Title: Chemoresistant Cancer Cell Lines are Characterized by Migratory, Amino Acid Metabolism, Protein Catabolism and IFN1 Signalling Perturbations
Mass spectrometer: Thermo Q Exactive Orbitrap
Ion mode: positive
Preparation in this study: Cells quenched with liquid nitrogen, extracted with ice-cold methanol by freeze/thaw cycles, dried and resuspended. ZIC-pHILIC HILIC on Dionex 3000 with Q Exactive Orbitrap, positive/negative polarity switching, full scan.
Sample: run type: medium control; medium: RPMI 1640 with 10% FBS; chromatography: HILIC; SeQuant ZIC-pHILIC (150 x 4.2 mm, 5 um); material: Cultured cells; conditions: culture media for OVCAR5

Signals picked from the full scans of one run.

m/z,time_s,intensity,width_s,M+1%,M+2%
300.2043,435,2.1e6,5,-,-
140.0820,435,2.0e6,7,-,-
351.2503,435,1.5e6,15,-,-
165.1136,435,1.3e6,5,-,-
270.0413,435,1.2e6,6,-,-
368.1383,435,1.0e6,20,-,-
92.0583,435,8.0e5,62,-,-
788.6129,436,1.0e6,5,-,-
113.0709,436,7.0e5,43,-,-
114.0915,437,8.5e5,61,-,-
144.9628,438,2.3e6,11,-,-
146.9596,438,1.3e6,5,-,-
277.9410,438,1.3e6,6,-,-
370.7525,438,1.0e6,30,-,-
289.0971,438,8.1e5,28,-,-
366.0445,438,6.3e5,5,-,-
103.9505,438,5.2e5,5,-,-
330.1233,439,2.4e6,24,-,-
391.0723,439,1.0e6,35,-,-
419.7727,439,8.9e5,21,-,-
260.9259,439,8.3e5,10,-,-
176.0916,439,5.8e5,8,-,-
144.9727,440,2.6e6,8,-,-
376.1012,440,1.3e6,41,-,-
374.2364,440,1.1e6,15,-,-
116.0707,440,9.9e5,18,-,-
171.9929,440,8.4e5,6,-,-
119.0896,440,5.8e5,5,-,-
146.9682,441,1.7e6,7,-,-
145.0289,441,1.7e6,25,-,-
144.1030,441,9.9e5,5,-,-
727.2064,441,9.3e5,27,-,-
172.1162,441,8.7e5,24,-,-
222.1227,441,7.8e5,25,-,-
279.1588,441,5.8e5,5,-,-
242.8804,442,1.3e6,20,-,-
198.0780,442,7.8e5,15,-,-
126.0662,442,7.6e5,9,-,-
214.0997,443,5.9e5,7,-,-
418.7765,443,5.7e5,5,-,-
373.2331,444,3.0e6,34,-,-
145.0054,444,1.5e6,26,-,-
332.1220,444,1.1e6,22,-,-
242.7918,444,7.1e5,27,-,-
329.8455,444,7.0e5,5,-,-
381.2975,444,7.0e5,14,-,-
146.9853,445,2.5e6,8,-,-
144.9611,445,2.9e6,11,-,-
303.0336,445,1.7e6,24,-,-
224.9141,445,8.5e5,18,-,-
91.0543,445,7.1e5,18,-,-
189.0656,445,5.6e5,7,-,-
301.0356,446,3.0e6,25,-,-
146.9343,446,7.1e5,21,-,-
564.2042,446,6.8e5,8,-,-
453.1881,447,6.1e5,9,-,-
144.9370,448,1.6e6,19,-,-
131.9617,448,8.2e5,28,-,-
240.7938,448,7.0e5,17,-,-
412.7823,449,1.2e6,50,-,-
391.9668,449,8.3e5,24,-,-
235.8883,449,6.6e5,9,-,-
151.0967,449,6.2e5,8,-,-
133.9596,449,5.5e5,17,-,-
139.0502,450,2.1e6,22,-,-
233.0920,450,9.6e5,16,-,-
260.0089,450,7.8e5,15,-,-
146.9960,451,1.6e6,22,-,-
147.0252,451,8.3e5,13,-,-
188.1283,451,8.1e5,16,-,-
279.1590,451,6.4e5,14,-,-
241.9984,452,1.1e6,15,-,-
226.9128,452,9.1e5,8,-,-
227.6769,452,7.4e5,10,-,-
508.7058,452,5.5e5,8,-,-
196.8841,453,1.9e6,78,-,-
391.2838,453,1.2e6,63,-,-
202.1073,453,9.8e5,41,-,-
232.1905,453,6.3e5,25,-,-
124.0586,453,5.3e5,7,-,-
144.9726,454,3.3e6,31,-,-
238.9147,454,1.9e6,74,-,-
276.1957,454,1.8e6,116,-,-
389.9680,454,8.1e5,33,-,-
235.0805,454,7.2e5,19,-,-
221.0345,454,7.0e5,11,-,-
224.0587,454,6.1e5,8,-,-
246.8761,454,6.0e5,15,-,-
128.9535,454,5.2e5,18,-,-
304.2996,455,1.8e6,25,-,-
146.9593,455,1.5e6,22,-,-
121.0396,455,9.0e5,19,-,-
160.0966,455,7.0e5,27,-,-
338.3418,455,6.5e5,23,-,-
120.0444,455,5.9e5,9,-,-
453.1877,455,5.3e5,5,-,-
195.0765,455,1.3e6,13,-,-
150.1124,455,8.0e5,19,-,-
330.9306,455,7.8e5,14,-,-
209.1651,455,5.0e5,7,-,-
